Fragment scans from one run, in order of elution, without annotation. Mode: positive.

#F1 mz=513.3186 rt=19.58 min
(496.3886, 42) (495.3670, 100) (494.3818, 90) (477.3347, 13) (469.3105, 21) (467.3503, 16) (457.2794, 54) (415.2143, 14) (341.1502, 42) (288.2750, 15) (265.1547, 37) (209.0539, 90) (191.0575, 21) (135.0007, 12)

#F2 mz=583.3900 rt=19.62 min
(527.2993, 6) (527.1856, 18) (471.1227, 9) (470.1193, 5) (395.0910, 9) (394.0887, 8) (339.0278, 12) (338.0267, 13) (337.0232, 10) (219.1740, 100) (163.1115, 17)

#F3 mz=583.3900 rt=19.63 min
(527.2448, 79) (526.2244, 13) (219.1398, 100)

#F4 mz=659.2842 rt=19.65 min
(659.2788, 100) (642.4015, 10) (641.4766, 14) (640.5558, 5) (629.3823, 3) (624.3847, 7) (623.4118, 3) (613.4434, 1) (603.3897, 2) (599.3199, 1) (597.4780, 2) (530.3353, 2) (529.3696, 5) (341.3156, 1)

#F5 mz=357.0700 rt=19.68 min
(357.0672, 88) (287.0067, 93) (286.0098, 100) (285.0096, 61) (270.9752, 7) (269.9783, 8) (268.9803, 5) (267.9992, 5) (92.0573, 4) (91.0574, 27)

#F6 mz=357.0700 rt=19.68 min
(341.0331, 9) (340.0485, 10) (286.9952, 13) (285.9989, 13) (284.9902, 7) (270.9629, 4) (269.9685, 5) (268.9923, 85) (267.9977, 100) (267.0078, 49)

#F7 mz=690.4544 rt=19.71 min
(681.5334, 24) (673.4718, 14) (672.5093, 10) (655.5263, 7) (617.3060, 86) (599.4419, 18) (569.4055, 6) (561.2679, 100) (543.2775, 12) (505.2233, 12)

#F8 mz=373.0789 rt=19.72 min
(357.0484, 5) (355.2147, 11) (327.2056, 100) (317.1345, 6) (303.1964, 12)

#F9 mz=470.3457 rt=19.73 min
(470.3486, 35) (453.3258, 7) (452.3411, 100) (451.3665, 4) (414.1086, 22) (413.1054, 4) (288.2196, 7) (270.2354, 52)

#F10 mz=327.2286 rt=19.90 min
(309.1918, 100) (308.2764, 8) (299.2913, 17) (291.2634, 8) (285.1582, 17) (281.1876, 19) (271.1121, 68) (267.1921, 10) (253.1804, 7) (250.9691, 34) (243.1945, 7) (177.1250, 8) (135.0016, 8) (133.0846, 14)

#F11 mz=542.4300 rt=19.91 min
(525.3900, 10) (524.4417, 9) (523.4843, 8) (493.4143, 5) (360.2061, 31) (359.2200, 100) (358.2093, 62) (283.1415, 17) (282.1516, 77) (281.1286, 68) (197.0774, 5) (196.0890, 30) (195.0868, 44) (149.0919, 5)

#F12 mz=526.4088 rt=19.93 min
(509.4015, 15) (508.3497, 21) (471.2424, 5) (470.1729, 16) (469.1664, 4) (385.2869, 9) (344.2245, 100) (326.2039, 8) (267.1548, 5) (211.0751, 5)

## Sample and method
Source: Homo sapiens
MS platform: LTQ Orbitrap Velos
Preparation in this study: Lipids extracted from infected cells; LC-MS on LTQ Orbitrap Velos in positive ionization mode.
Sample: treatment: mock infection; dose: MOI 5; strain: 2B4; time: 48 h post-infection; method: lipidomics, positive ionization, LTQ Orbitrap Velos; material: cells
Project: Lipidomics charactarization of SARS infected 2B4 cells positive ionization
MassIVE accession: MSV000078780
